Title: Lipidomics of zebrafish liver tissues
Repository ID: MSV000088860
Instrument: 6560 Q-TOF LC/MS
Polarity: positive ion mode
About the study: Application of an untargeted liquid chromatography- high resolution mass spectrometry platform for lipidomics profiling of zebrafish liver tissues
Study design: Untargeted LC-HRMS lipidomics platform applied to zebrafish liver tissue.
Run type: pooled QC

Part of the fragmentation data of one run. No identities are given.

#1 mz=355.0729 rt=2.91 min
++++ [> 50 %] | 73.0462 267.0005
+++ [20–50 %] | 109.1026 191.0367
++ [5–20 %] | 91.0555 107.0480 111.0441 121.0618 149.0935 151.1119 171.9733 187.1073 238.1580 243.1004 250.9675
+ [≤ 5 %] | 196.9887

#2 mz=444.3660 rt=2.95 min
++++ [> 50 %] | 372.2958 373.3046 391.3131
++ [5–20 %] | 227.1422 323.2679 341.2733 374.3079 392.3194 409.3221 410.3235
+ [≤ 5 %] | 95.0811 178.1636 316.2370 359.2908

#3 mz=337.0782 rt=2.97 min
++++ [> 50 %] | 337.0747
++ [5–20 %] | 69.0700 99.0779 135.1130 185.0775 195.1009 319.2277 320.2275
+ [≤ 5 %] | 221.1185 239.1279

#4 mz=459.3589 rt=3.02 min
++++ [> 50 %] | 459.3552
++ [5–20 %] | 89.0608 91.0645 135.0799 177.1101 182.1038 195.1239 292.2357 363.3108
+ [≤ 5 %] | 73.0277 124.1192 167.1331 191.1032 204.1759 342.2807

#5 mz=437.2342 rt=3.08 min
++++ [> 50 %] | 437.2311
+++ [20–50 %] | 107.0858 396.1918
++ [5–20 %] | 149.1301 157.0619 163.1090 169.0818 278.2018 303.1528 309.1843 357.1415 397.1962 420.1956
+ [≤ 5 %] | 120.0857 142.1609 282.2167 345.3178 349.2334 403.3217

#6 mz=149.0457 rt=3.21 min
++++ [> 50 %] | 133.0134
+++ [20–50 %] | 65.0392 121.0286 149.0431
++ [5–20 %] | 73.0468 93.0335
+ [≤ 5 %] | 75.0251 115.0023 134.0167

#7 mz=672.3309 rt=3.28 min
++++ [> 50 %] | 590.3212
++ [5–20 %] | 509.2009 532.2508 591.3220 672.3232
+ [≤ 5 %] | 146.9774 531.2500

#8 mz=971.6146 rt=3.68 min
++++ [> 50 %] | 518.3220
++ [5–20 %] | 104.1072 459.2493 519.3248
+ [≤ 5 %] | 622.3138

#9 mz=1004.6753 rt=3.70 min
++++ [> 50 %] | 518.3217
+++ [20–50 %] | 551.3818
++ [5–20 %] | 104.1062 459.2483 519.3250
+ [≤ 5 %] | 552.3867

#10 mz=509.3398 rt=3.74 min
++++ [> 50 %] | 466.2928
++ [5–20 %] | 120.9658 346.3333 448.2812 467.2956 509.3344
+ [≤ 5 %] | 104.1075 184.0722 195.0030 386.3258

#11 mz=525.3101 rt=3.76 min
++++ [> 50 %] | 89.0605 105.1102 327.1963 464.2437 482.2670
+++ [20–50 %] | 133.0845 385.2661 507.3515
++ [5–20 %] | 465.2451

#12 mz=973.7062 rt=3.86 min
++++ [> 50 %] | 487.3524
+++ [20–50 %] | 469.3424
++ [5–20 %] | 62.0608 346.3325 488.3541
+ [≤ 5 %] | 470.3471

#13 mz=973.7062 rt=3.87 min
++++ [> 50 %] | 487.3518
+++ [20–50 %] | 973.6936
++ [5–20 %] | 346.3275 469.3405 488.3556
+ [≤ 5 %] | 62.0606

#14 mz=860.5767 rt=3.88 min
++++ [> 50 %] | 727.5670
+++ [20–50 %] | 709.5573 728.5679
++ [5–20 %] | 131.0863 173.1311 691.5393 710.5586 745.5851 746.5837 780.6171
+ [≤ 5 %] | 105.0682 171.1140 184.0711 201.1595 227.1740 253.1922 265.1889 267.2039 309.2178 536.3463

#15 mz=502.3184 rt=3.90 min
++++ [> 50 %] | 104.1073 232.2074 361.3533 442.2449 459.2476
+++ [20–50 %] | 195.0039 216.0618 328.9616 360.3521 460.2513
++ [5–20 %] | 485.2738

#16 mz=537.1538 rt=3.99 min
++++ [> 50 %] | 355.0681
+++ [20–50 %] | 223.0651 267.0001 281.0501
++ [5–20 %] | 71.0862 73.0465 105.1071 147.0654 184.0720 185.0781 207.0327 248.2452 313.2737 341.0150 356.0725
+ [≤ 5 %] | 62.9804 69.0342 104.1040 125.0000 252.9435 371.1036 407.2715

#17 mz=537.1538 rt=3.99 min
++++ [> 50 %] | 355.0688 371.0995
+++ [20–50 %] | 223.0622 356.0686
++ [5–20 %] | 70.0723 104.1042 173.0926 184.0739 185.0762 209.1183 224.0599 237.1892 281.0534 355.6682 372.0989 477.3732
+ [≤ 5 %] | 429.0869 503.1027 505.1061 537.1602

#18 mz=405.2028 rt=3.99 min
++++ [> 50 %] | 323.1958
++ [5–20 %] | 95.0841 133.0998 171.1178 324.2003
+ [≤ 5 %] | 94.0263 119.0856 231.1752 295.1900 306.0399

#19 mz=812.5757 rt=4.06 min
++++ [> 50 %] | 679.5637
+++ [20–50 %] | 661.5552 680.5679
++ [5–20 %] | 697.5744
+ [≤ 5 %] | 109.1003 121.0988 215.1793 267.2110 643.5442 662.2330 662.5601 732.6094 759.5259

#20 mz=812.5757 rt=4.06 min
++++ [> 50 %] | 679.5667 732.6135
+++ [20–50 %] | 661.5587 680.5686 697.5767
++ [5–20 %] | 215.1764 244.1604 643.5449 733.6144
+ [≤ 5 %] | 662.5595 680.2628 759.5277 803.4317 812.5672

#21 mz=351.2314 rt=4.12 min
++++ [> 50 %] | 351.2307
+++ [20–50 %] | 195.1214
++ [5–20 %] | 83.0831 157.1228 219.0933
+ [≤ 5 %] | 151.0966

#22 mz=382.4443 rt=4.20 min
++++ [> 50 %] | 382.4414
++ [5–20 %] | 104.9898 223.0973 305.2118
+ [≤ 5 %] | 200.2335 300.1981 362.3185

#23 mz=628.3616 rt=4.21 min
++++ [> 50 %] | 104.1066 487.2795 546.3514
+++ [20–50 %] | 146.9810 465.2403
++ [5–20 %] | 89.0575 105.1077 147.0629 299.2078 300.1995 365.2091 445.2846 465.3598 467.3335 546.7688 547.3496
+ [≤ 5 %] | 415.2576

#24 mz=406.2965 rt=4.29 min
++++ [> 50 %] | 266.1703
+++ [20–50 %] | 152.0676 248.1632 325.2117
++ [5–20 %] | 80.9461 104.9906 161.1312 249.1653 267.1770 346.3072

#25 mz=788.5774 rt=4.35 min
++++ [> 50 %] | 655.5659
+++ [20–50 %] | 637.5552
++ [5–20 %] | 638.5574 656.5719 673.5773
+ [≤ 5 %] | 133.0979 363.3065 381.3140 619.5421

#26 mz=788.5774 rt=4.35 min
++++ [> 50 %] | 655.5666
+++ [20–50 %] | 673.5759 708.6136
++ [5–20 %] | 637.5587 656.5677 674.5806 709.6135 735.5169
+ [≤ 5 %] | 691.5804

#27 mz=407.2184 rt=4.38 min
++++ [> 50 %] | 81.0175 325.2120
+++ [20–50 %] | 94.0269 95.0320 122.0561 178.1204 206.1507
++ [5–20 %] | 69.0675 89.0576 108.0386 136.0735 157.1070 192.1323 250.1796 266.1696 284.2632 326.2087 346.3030
+ [≤ 5 %] | 104.9921 151.0944 164.1044

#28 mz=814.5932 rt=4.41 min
++++ [> 50 %] | 681.5807
+++ [20–50 %] | 663.5716
++ [5–20 %] | 184.0721 381.3148 682.5823 699.5887
+ [≤ 5 %] | 97.1021 157.1013 281.2204 645.5646 664.5728 700.5932

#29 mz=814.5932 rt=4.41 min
++++ [> 50 %] | 681.5809
+++ [20–50 %] | 682.5847 734.6303
++ [5–20 %] | 663.5681 699.5947 735.6317
+ [≤ 5 %] | 381.3099 717.6060

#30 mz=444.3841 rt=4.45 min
++++ [> 50 %] | 73.0462 341.0183
+++ [20–50 %] | 73.0275 147.0655 266.9948
++ [5–20 %] | 60.0631 196.0831 207.0324 284.1168 324.9844 339.2910 388.2203

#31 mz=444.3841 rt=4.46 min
++++ [> 50 %] | 341.0173
+++ [20–50 %] | 429.0865
++ [5–20 %] | 60.0595 147.0636 207.0288 223.0618 324.9870 341.2123 427.3466
+ [≤ 5 %] | 165.0901 279.2097 315.1816

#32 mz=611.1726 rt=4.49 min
++++ [> 50 %] | 355.0698
+++ [20–50 %] | 73.0463 151.0759 152.0798 266.9984 435.2492
++ [5–20 %] | 64.9757 71.0833 97.1022 133.0853 138.1420 177.1107 207.0327 222.0788 223.0625 312.2956 336.2574 356.0677 396.3732
+ [≤ 5 %] | 339.2915 341.0178 342.0203

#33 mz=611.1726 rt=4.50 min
++++ [> 50 %] | 371.1023
+++ [20–50 %] | 86.0330 151.0731 177.1107 237.1436 281.0435 355.0672 356.0680 418.3745 437.2903
++ [5–20 %] | 73.0466 75.0253 123.0786 223.0623 226.8358 297.0800 341.0129 371.1467 372.1042 427.1062 429.0827
+ [≤ 5 %] | 430.0901

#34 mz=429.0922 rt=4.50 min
++++ [> 50 %] | 73.0469 341.0155 429.0901
+++ [20–50 %] | 165.0901
++ [5–20 %] | 163.1093 193.1183 206.9075 342.0214

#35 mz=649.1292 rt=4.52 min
++++ [> 50 %] | 649.1292
++ [5–20 %] | 271.0977 285.2202 295.2174 485.2663 545.2802
+ [≤ 5 %] | 461.2394 531.3073

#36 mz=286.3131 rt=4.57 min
++++ [> 50 %] | 286.3098
++ [5–20 %] | 62.0583 121.9865 232.1021 254.1105
+ [≤ 5 %] | 181.0813

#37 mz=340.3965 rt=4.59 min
++++ [> 50 %] | 340.3948
+++ [20–50 %] | 99.0075
++ [5–20 %] | 85.0631 93.0686 97.0993 109.0997
+ [≤ 5 %] | 69.0717 99.0406

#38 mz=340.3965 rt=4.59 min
++++ [> 50 %] | 340.3941
+ [≤ 5 %] | 80.0536 101.0588 322.3202

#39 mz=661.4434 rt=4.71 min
++++ [> 50 %] | 301.2115
+++ [20–50 %] | 104.9920
++ [5–20 %] | 89.0605 165.1624 199.1680 302.2122 382.2368 383.2174 384.2107 460.2751
+ [≤ 5 %] | 151.1460 285.1299 301.1022 479.2715 481.3015 627.0373 641.3533

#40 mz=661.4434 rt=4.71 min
++++ [> 50 %] | 661.4420
+++ [20–50 %] | 301.2108
++ [5–20 %] | 129.1010 298.3513 389.3970 523.9035 579.4285 580.4369 644.4591
+ [≤ 5 %] | 356.2186 383.2229 447.3089 520.4047

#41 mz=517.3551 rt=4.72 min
++++ [> 50 %] | 517.3502
+++ [20–50 %] | 167.0365
++ [5–20 %] | 104.1065 137.0202 193.0822 283.0983 329.1541 342.1599 483.3698
+ [≤ 5 %] | 211.0925 386.2707 443.3066 459.2539

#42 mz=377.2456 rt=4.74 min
++++ [> 50 %] | 377.2407
++ [5–20 %] | 68.0585 133.0840 155.0671 210.0920
+ [≤ 5 %] | 103.0139 105.0811 137.1366

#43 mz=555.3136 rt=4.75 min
++++ [> 50 %] | 555.3073
+++ [20–50 %] | 355.0713 491.3432
++ [5–20 %] | 72.0555 107.9660 121.0629 126.9421 133.0886 190.0154 210.0245 221.1103 316.1917 469.2533 476.3274 484.3891
+ [≤ 5 %] | 150.9940 159.0395

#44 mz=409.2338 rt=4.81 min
++++ [> 50 %] | 327.2275
++ [5–20 %] | 104.9930 131.0706 328.2239 377.2611
+ [≤ 5 %] | 391.2395

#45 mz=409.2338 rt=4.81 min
++++ [> 50 %] | 327.2264
++ [5–20 %] | 104.9919 328.2283
+ [≤ 5 %] | 133.0847 142.1232

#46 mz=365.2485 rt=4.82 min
++++ [> 50 %] | 125.1329 271.3161
+++ [20–50 %] | 305.0603 347.2386
++ [5–20 %] | 149.0607

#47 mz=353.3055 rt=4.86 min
++++ [> 50 %] | 353.3030
++ [5–20 %] | 88.0773 195.1213 235.1307
+ [≤ 5 %] | 109.1002 135.1178 196.1275 290.0883 294.9517

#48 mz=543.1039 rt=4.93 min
++++ [> 50 %] | 543.0989
++ [5–20 %] | 181.1543 211.0290 223.0619 395.2377
+ [≤ 5 %] | 85.0968 209.1906 210.0322 227.0592 283.0509 284.0539 294.9477 323.1454 327.1002 420.0241 461.3255 485.2734 525.8936

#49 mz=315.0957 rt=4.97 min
++++ [> 50 %] | 62.0607 100.1114 130.1225

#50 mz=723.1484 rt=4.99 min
++++ [> 50 %] | 723.1434
++ [5–20 %] | 394.2593 643.3381
+ [≤ 5 %] | 281.2499 341.1769

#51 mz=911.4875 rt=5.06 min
++++ [> 50 %] | 911.4796
+ [≤ 5 %] | 373.2108 509.2081 892.6014 893.6076
